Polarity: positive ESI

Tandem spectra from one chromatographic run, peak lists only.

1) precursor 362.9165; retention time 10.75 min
DOMINANT: 218.865 / 226.943 / 226.953 / 228.952 / 360.330
INTERMEDIATE: 194.979 / 217.869 / 219.017 / 224.098 / 224.939 / 224.985 / 225.054 / 226.061 / 226.893 / 226.916 / 238.876 / 252.888 / 263.056 / 267.880 / 270.175 / 280.967 / 282.884 / 288.905 / 292.700 / 295.959 / 296.961 / 297.051 / 300.902 / 305.979 / 309.936 / 310.874 / 321.962 / 322.918 / 330.060 / 361.236 / 361.326

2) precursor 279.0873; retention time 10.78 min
DOMINANT: 201.041 / 203.002 / 203.071 / 218.025 / 219.058
INTERMEDIATE: 194.976 / 194.989 / 196.006 / 199.033 / 200.108 / 202.050 / 202.068 / 202.944 / 203.053 / 219.074 / 219.207 / 220.076 / 221.122 / 232.157 / 236.031 / 236.855 / 241.036 / 243.882 / 245.232 / 248.149 / 248.919 / 250.137 / 250.174
MINOR: 195.952

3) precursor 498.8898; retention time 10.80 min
DOMINANT: 226.950
INTERMEDIATE: 225.053 / 226.968 / 226.995 / 283.179 / 284.177 / 361.030 / 362.931
MINOR: 227.000 / 293.037 / 294.941

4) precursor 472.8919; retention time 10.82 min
DOMINANT: 200.952 / 225.052
INTERMEDIATE: 197.891 / 199.020 / 200.967 / 224.905 / 226.951 / 226.974 / 234.906 / 249.878 / 251.160 / 254.893 / 258.941 / 264.912 / 268.905 / 268.941 / 268.964 / 269.881 / 270.983 / 278.902 / 280.897 / 287.203 / 288.933 / 294.923 / 308.909 / 309.928 / 312.989 / 318.797 / 327.086 / 336.927 / 356.914 / 358.973 / 371.252 / 381.805 / 404.939 / 413.086

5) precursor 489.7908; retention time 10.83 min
DOMINANT: 198.956 / 200.951 / 216.924 / 218.923 / 226.062 / 226.952 / 288.925 / 471.795
INTERMEDIATE: 198.990 / 199.861 / 200.977 / 203.061 / 238.881 / 242.924 / 242.958 / 255.017 / 282.897 / 288.965 / 298.279 / 298.826 / 305.034 / 322.957 / 330.792 / 348.922 / 352.885 / 353.043 / 355.022 / 361.012 / 364.958 / 372.991 / 420.876 / 428.792 / 439.047 / 453.361 / 453.912 / 455.322

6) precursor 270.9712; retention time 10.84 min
DOMINANT: 211.146 / 213.094 / 225.052 / 226.057 / 269.188
INTERMEDIATE: 195.124 / 196.036 / 197.128 / 198.867 / 202.952 / 204.922 / 208.116 / 219.209 / 227.177 / 239.252 / 247.859 / 251.211 / 253.163 / 256.263

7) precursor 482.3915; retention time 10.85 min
DOMINANT: 226.952 / 278.894 / 280.891 / 283.176 / 284.178
INTERMEDIATE: 220.012 / 221.967 / 225.043 / 226.970 / 227.952 / 232.902 / 248.914 / 263.993 / 264.904 / 272.962 / 283.144 / 283.202 / 288.924 / 306.919 / 309.039 / 310.904 / 323.031 / 327.063 / 327.717 / 338.805 / 362.025 / 369.999 / 384.946 / 387.996 / 388.994 / 395.347 / 404.953 / 407.913 / 424.997 / 465.419 / 480.513

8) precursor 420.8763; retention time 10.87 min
DOMINANT: 216.923 / 225.054 / 226.953 / 226.970 / 322.961 / 419.246
INTERMEDIATE: 198.960 / 223.143 / 224.942 / 229.216 / 230.892 / 232.967 / 238.921 / 241.155 / 251.000 / 254.976 / 265.159 / 267.046 / 267.161 / 284.945 / 292.938 / 293.166 / 297.890 / 302.907 / 306.863 / 306.962 / 324.996 / 327.994 / 338.966 / 352.925 / 352.957 / 356.029 / 363.001 / 367.908 / 388.912 / 419.229

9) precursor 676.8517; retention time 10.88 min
DOMINANT: 226.952 / 404.910 / 495.263 / 540.889 / 663.449
INTERMEDIATE: 200.940 / 200.952 / 200.962 / 200.976 / 220.939 / 222.095 / 226.999 / 234.104 / 236.922 / 242.924 / 253.943 / 277.224 / 278.975 / 284.948 / 292.910 / 295.220 / 296.966 / 317.910 / 354.896 / 357.142 / 376.908 / 450.839 / 457.933 / 472.885 / 472.893 / 492.985 / 498.917 / 563.298 / 584.887 / 598.934 / 664.441

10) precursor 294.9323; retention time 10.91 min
DOMINANT: 203.079 / 225.053 / 225.072 / 226.919 / 226.952 / 228.961 / 277.182
INTERMEDIATE: 201.049 / 203.166 / 203.184 / 205.161 / 208.881 / 213.141 / 218.869 / 221.122 / 222.118 / 222.750 / 224.974 / 226.054 / 226.886 / 228.290 / 230.081 / 234.076 / 234.929 / 235.021 / 247.147 / 252.917 / 254.932 / 256.889 / 264.123 / 282.987 / 287.234 / 292.962

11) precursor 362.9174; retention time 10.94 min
DOMINANT: 225.054 / 226.952
INTERMEDIATE: 199.984 / 204.907 / 208.881 / 220.885 / 224.861 / 224.937 / 228.952 / 234.913 / 235.136 / 246.941 / 248.921 / 252.868 / 262.912 / 266.079 / 267.232 / 269.873 / 277.950 / 278.923 / 280.897 / 288.985 / 289.050 / 294.095 / 294.938 / 295.962 / 302.979 / 306.239 / 307.244 / 325.181 / 327.238 / 329.343 / 341.969 / 347.297 / 360.308 / 361.157

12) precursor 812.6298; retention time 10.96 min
DOMINANT: 197.081 / 226.951
INTERMEDIATE: 198.083 / 198.087 / 199.090 / 203.178 / 795.627
MINOR: 200.951 / 216.923 / 235.098 / 237.107 / 303.161 / 359.224 / 430.917 / 441.303 / 676.859

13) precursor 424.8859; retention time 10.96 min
DOMINANT: 203.067 / 220.936 / 239.147 / 245.119 / 288.922
INTERMEDIATE: 220.963 / 245.142 / 245.175 / 246.116 / 250.864 / 290.928 / 331.919 / 358.145 / 395.001
MINOR: 200.951 / 205.067 / 220.883 / 224.031 / 228.966 / 235.874 / 246.139 / 263.128 / 272.947 / 277.024 / 280.890 / 282.058 / 286.905 / 299.152 / 312.883 / 318.879 / 328.922 / 328.946 / 344.953 / 365.136 / 377.912 / 417.053

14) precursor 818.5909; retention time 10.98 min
DOMINANT: 226.953 / 818.600
INTERMEDIATE: 216.922 / 242.929 / 288.921 / 300.960 / 329.243 / 362.927 / 379.020 / 403.892 / 404.795 / 412.912 / 430.910 / 465.216 / 634.902
MINOR: 218.920 / 258.892 / 262.930 / 290.897 / 372.200 / 428.912 / 435.839 / 550.790 / 604.766 / 621.333 / 635.755 / 640.848 / 654.905 / 718.921 / 754.455 / 762.364 / 766.580 / 775.088

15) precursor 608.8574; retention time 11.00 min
DOMINANT: 200.953 / 225.052 / 226.952 / 336.926 / 472.892
INTERMEDIATE: 220.936 / 242.931 / 246.878 / 270.877 / 284.959 / 288.920 / 294.928 / 304.961 / 309.332 / 330.032 / 354.169 / 360.847 / 361.064 / 366.975 / 368.943 / 369.213 / 377.016 / 381.798 / 383.009 / 389.839 / 403.095 / 404.907 / 407.026 / 427.874 / 434.807 / 455.884 / 474.954 / 516.904 / 540.924 / 545.661 / 564.701

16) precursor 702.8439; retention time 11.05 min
DOMINANT: 226.951 / 362.923 / 430.915
INTERMEDIATE: 198.966 / 218.921 / 225.052 / 227.960 / 288.923 / 294.873 / 295.941 / 295.953 / 301.219 / 312.905 / 361.023 / 362.998 / 371.166 / 408.367 / 466.810 / 498.891 / 498.905 / 502.839 / 505.937 / 512.974 / 521.843 / 548.920 / 566.888 / 586.942 / 590.919 / 660.335 / 693.792
MINOR: 330.244 / 387.901 / 498.869 / 540.777 / 590.043 / 600.726

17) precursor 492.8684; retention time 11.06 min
DOMINANT: 204.933 / 220.938 / 225.049 / 226.953 / 288.923 / 288.957 / 289.928 / 465.998
INTERMEDIATE: 208.881 / 237.008 / 240.979 / 241.027 / 247.036 / 266.169 / 269.157 / 273.896 / 278.890 / 281.819 / 285.920 / 291.876 / 294.951 / 296.808 / 305.877 / 315.020 / 343.885 / 360.937 / 371.163 / 394.027 / 394.994 / 398.162 / 422.871 / 423.011 / 423.915 / 427.233 / 438.016 / 466.820

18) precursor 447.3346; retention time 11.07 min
DOMINANT: 211.159 / 225.055 / 226.953 / 227.140 / 228.140 / 240.898 / 242.922 / 284.930 / 286.927 / 310.936 / 322.913 / 331.037 / 333.887 / 390.892 / 400.821 / 404.981 / 406.875 / 413.377 / 435.893
INTERMEDIATE: 197.030 / 207.062 / 208.914 / 234.962 / 242.908 / 245.189 / 252.910 / 258.830 / 262.955 / 280.790 / 281.889 / 294.894 / 304.820 / 385.947 / 398.898 / 419.787 / 430.890

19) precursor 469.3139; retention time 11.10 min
DOMINANT: 200.952 / 245.114 / 246.872 / 262.920 / 283.170 / 284.180 / 294.924 / 303.935 / 344.222 / 344.888
INTERMEDIATE: 195.126 / 198.951 / 220.176 / 238.892 / 239.148 / 250.893 / 268.936 / 270.953 / 292.925 / 298.813 / 305.906 / 321.007 / 331.957 / 334.200 / 355.911 / 368.881 / 372.651 / 385.806 / 393.842 / 398.910 / 400.974 / 401.057 / 409.194 / 412.853 / 438.223 / 469.311

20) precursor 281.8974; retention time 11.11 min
DOMINANT: 200.979 / 201.053 / 202.044 / 203.070 / 219.060 / 250.178 / 279.093 / 280.097
INTERMEDIATE: 198.957 / 202.061 / 203.792 / 204.000 / 205.021 / 212.878 / 225.052 / 226.987 / 227.063 / 228.943 / 238.034 / 242.898 / 250.239 / 261.141 / 263.138 / 267.943 / 273.069 / 278.902 / 280.115 / 280.182

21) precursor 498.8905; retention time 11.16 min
DOMINANT: 225.053 / 226.952
INTERMEDIATE: 226.979 / 283.174 / 293.043 / 294.938 / 361.025 / 362.923
MINOR: 281.906 / 323.954 / 355.903 / 404.898

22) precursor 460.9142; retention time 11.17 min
DOMINANT: 198.954 / 225.050 / 226.950 / 256.958
INTERMEDIATE: 200.946 / 201.075 / 221.928 / 227.952 / 230.107 / 234.887 / 239.039 / 249.179 / 262.131 / 265.266 / 271.992 / 275.896 / 283.003 / 291.918 / 294.111 / 299.009 / 308.961 / 320.818 / 322.949 / 326.900 / 334.926 / 344.871 / 348.102 / 349.863 / 354.918 / 361.981 / 363.304 / 383.080 / 414.983 / 418.882 / 457.871 / 458.243

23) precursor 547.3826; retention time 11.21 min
DOMINANT: 226.953 / 305.138
INTERMEDIATE: 211.023 / 273.936 / 305.157 / 306.141 / 318.793 / 323.095 / 323.130 / 323.152 / 336.804 / 381.821 / 408.873 / 419.361 / 435.279 / 435.285 / 471.798 / 486.900 / 489.806 / 533.377
MINOR: 200.953 / 227.053 / 272.951 / 288.929 / 327.021 / 342.864 / 343.133 / 343.221 / 368.902 / 398.834 / 478.927

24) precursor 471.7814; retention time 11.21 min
DOMINANT: 200.955 / 226.949 / 283.178 / 294.925 / 336.929 / 469.326 / 469.331
INTERMEDIATE: 202.865 / 208.883 / 216.926 / 218.921 / 221.138 / 225.055 / 228.959 / 233.194 / 249.948 / 256.960 / 268.979 / 288.916 / 288.941 / 314.925 / 330.914 / 338.932 / 340.974 / 350.849 / 354.973 / 360.852 / 361.030 / 404.895 / 411.321 / 415.014 / 415.332 / 443.252 / 463.924 / 467.909 / 469.397

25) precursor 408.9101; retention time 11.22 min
DOMINANT: 195.124 / 200.951 / 218.878 / 272.943 / 274.938 / 279.158 / 288.918 / 311.037 / 341.023
INTERMEDIATE: 204.952 / 204.968 / 205.200 / 206.149 / 206.952 / 208.883 / 218.865 / 225.052 / 227.161 / 228.975 / 230.911 / 236.876 / 238.926 / 257.028 / 270.996 / 273.944 / 273.970 / 280.895 / 290.925 / 304.970 / 322.894 / 334.945 / 343.371 / 368.114 / 379.021 / 399.124 / 407.206

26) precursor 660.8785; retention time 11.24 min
DOMINANT: 198.953 / 200.952 / 225.054 / 226.949 / 241.029 / 242.928 / 294.939 / 398.819 / 479.852 / 486.903 / 495.273 / 495.961 / 592.904 / 604.842
INTERMEDIATE: 197.141 / 200.973 / 213.909 / 227.955 / 231.957 / 247.045 / 250.253 / 267.935 / 286.928 / 294.920 / 360.922 / 365.904 / 374.974 / 415.270 / 458.844 / 465.885 / 487.109 / 489.829 / 518.788 / 556.842 / 572.755 / 618.543

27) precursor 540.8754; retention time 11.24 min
DOMINANT: 198.955 / 200.954 / 216.924 / 225.045 / 226.951 / 226.979 / 268.936 / 304.975 / 315.027 / 316.863 / 323.855 / 327.201 / 330.848 / 336.923 / 337.928 / 350.898 / 458.865 / 482.881 / 485.812
INTERMEDIATE: 203.064 / 210.219 / 251.126 / 270.953 / 282.864 / 294.923 / 300.893 / 311.043 / 350.986 / 378.954 / 380.123 / 388.972 / 404.916 / 416.897 / 472.051 / 523.419 / 539.356

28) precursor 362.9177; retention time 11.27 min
DOMINANT: 225.054 / 226.951
INTERMEDIATE: 196.931 / 198.990 / 199.175 / 199.915 / 199.989 / 203.146 / 204.064 / 206.886 / 225.886 / 226.054 / 226.983 / 234.882 / 237.889 / 238.930 / 248.909 / 250.922 / 252.876 / 262.910 / 266.894 / 276.204 / 276.876 / 280.915 / 289.889 / 306.876 / 307.915 / 316.870 / 320.004 / 320.050 / 321.009 / 323.995 / 337.938 / 344.336 / 345.283 / 360.212

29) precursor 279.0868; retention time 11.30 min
DOMINANT: 201.045 / 202.049 / 203.071 / 219.056
INTERMEDIATE: 194.985 / 196.924 / 197.006 / 198.983 / 199.930 / 202.994 / 203.050 / 203.994 / 205.016 / 218.030 / 218.166 / 218.908 / 219.012 / 219.082 / 220.058 / 220.935 / 232.923 / 239.046
MINOR: 198.248

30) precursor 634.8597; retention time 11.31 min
DOMINANT: 225.051 / 226.951 / 362.926 / 430.911
INTERMEDIATE: 198.957 / 200.951 / 224.871 / 242.933 / 254.886 / 265.044 / 281.920 / 288.917 / 292.921 / 294.935 / 300.898 / 327.044 / 338.952 / 352.895 / 361.029 / 378.899 / 430.833 / 431.927 / 498.819 / 498.891 / 562.925 / 586.894 / 632.867
MINOR: 216.921 / 261.876 / 290.891 / 292.967 / 294.954 / 321.059 / 363.920 / 533.755 / 576.872

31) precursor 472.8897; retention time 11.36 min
DOMINANT: 200.953 / 226.950 / 294.920 / 336.920 / 413.260
INTERMEDIATE: 200.983 / 209.169 / 220.933 / 224.985 / 226.897 / 239.200 / 258.966 / 265.050 / 268.943 / 270.976 / 278.902 / 294.933 / 294.957 / 298.070 / 310.955 / 317.934 / 334.869 / 335.023 / 335.923 / 339.034 / 343.014 / 345.090 / 354.926 / 354.953 / 356.909 / 391.052 / 414.927 / 423.209 / 428.874 / 443.955 / 471.369

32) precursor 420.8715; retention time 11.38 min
DOMINANT: 216.927 / 218.920 / 226.951 / 239.151 / 322.958
INTERMEDIATE: 200.940 / 211.943 / 217.926 / 219.096 / 221.135 / 226.976 / 232.972 / 234.939 / 251.978 / 256.960 / 257.193 / 259.106 / 270.953 / 272.973 / 273.884 / 276.278 / 304.169 / 304.992 / 306.855 / 307.019 / 312.975 / 319.995 / 331.162 / 331.915 / 362.934 / 365.754 / 366.990 / 376.978 / 379.017 / 380.054 / 419.326

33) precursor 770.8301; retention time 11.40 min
DOMINANT: 226.951 / 362.926 / 498.902
INTERMEDIATE: 200.954 / 216.917 / 225.052 / 226.976 / 242.924 / 278.898 / 294.914 / 294.936 / 363.927 / 400.865 / 402.942 / 430.914 / 431.169 / 488.864 / 498.877 / 513.969 / 525.885 / 566.867 / 566.886 / 702.869
MINOR: 220.928 / 268.966 / 280.894 / 305.915 / 318.980 / 327.944 / 361.041 / 394.942 / 459.808 / 502.946 / 564.810 / 583.672 / 704.835

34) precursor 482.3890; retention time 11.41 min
DOMINANT: 226.950 / 283.176
INTERMEDIATE: 198.914 / 225.050 / 233.910 / 238.902 / 243.942 / 257.077 / 260.896 / 278.892 / 283.205 / 284.183 / 284.803 / 285.015 / 285.850 / 288.927 / 294.928 / 303.054 / 305.925 / 308.966 / 315.007 / 331.918 / 344.896 / 356.879 / 359.858 / 366.927 / 370.821 / 387.983 / 398.905 / 412.899 / 413.793 / 424.366 / 426.909 / 465.511 / 465.558 / 482.395

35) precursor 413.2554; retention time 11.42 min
DOMINANT: 203.072 / 216.852 / 216.919 / 220.928 / 220.940 / 224.965 / 226.953 / 226.963 / 226.980 / 232.908 / 238.836 / 245.160 / 251.034 / 252.883 / 257.247 / 280.895 / 288.926 / 291.251 / 294.906 / 298.884 / 314.852 / 315.975 / 321.248 / 345.044 / 345.066 / 346.074 / 361.128 / 362.736 / 365.935 / 367.131 / 367.976 / 368.987 / 381.171 / 387.971 / 410.343 / 411.354

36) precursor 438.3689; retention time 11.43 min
DOMINANT: 226.951 / 232.909 / 239.152 / 240.150 / 344.991
INTERMEDIATE: 200.949 / 217.085 / 219.177 / 234.904 / 238.930 / 242.983 / 244.969 / 246.944 / 257.107 / 269.129 / 288.941 / 300.897 / 300.981 / 303.027 / 306.996 / 322.879 / 326.023 / 336.945 / 338.938 / 338.980 / 339.936 / 345.144 / 363.924 / 373.440 / 379.017 / 379.931 / 382.924 / 387.989 / 419.050 / 419.213 / 421.369

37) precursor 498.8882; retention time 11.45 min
DOMINANT: 225.051 / 226.952
INTERMEDIATE: 226.051 / 227.955 / 281.925 / 283.173 / 293.039 / 306.906 / 362.924
MINOR: 270.974 / 294.937

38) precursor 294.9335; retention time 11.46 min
DOMINANT: 203.073 / 203.094 / 225.052 / 226.055 / 226.950 / 293.208
INTERMEDIATE: 195.897 / 202.074 / 203.042 / 209.891 / 221.108 / 226.077 / 226.971 / 226.990 / 228.945 / 236.073 / 273.952 / 275.332 / 277.215 / 278.161 / 293.075 / 293.106
MINOR: 227.172 / 231.088 / 242.805 / 254.773

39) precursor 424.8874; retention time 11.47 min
DOMINANT: 220.935 / 239.146 / 245.119 / 288.920
INTERMEDIATE: 195.120 / 203.070 / 203.094 / 226.954 / 240.146 / 246.115 / 247.117 / 263.127 / 287.200 / 288.937 / 331.925 / 357.147 / 378.929
MINOR: 196.935 / 255.167 / 272.961 / 287.213 / 320.785 / 324.320 / 331.948 / 357.209 / 376.895

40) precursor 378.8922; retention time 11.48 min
DOMINANT: 195.119 / 195.128 / 195.875 / 196.877 / 196.890 / 200.062 / 201.861 / 208.881 / 218.870 / 225.912 / 226.891 / 240.894 / 263.973 / 278.839 / 289.061 / 294.226 / 295.927 / 295.939 / 296.931 / 300.910 / 302.172 / 317.964 / 318.898 / 321.034 / 322.947 / 327.922 / 333.047 / 337.976 / 338.982 / 346.239 / 352.871 / 377.382
INTERMEDIATE: 199.128 / 222.864 / 236.132 / 298.932
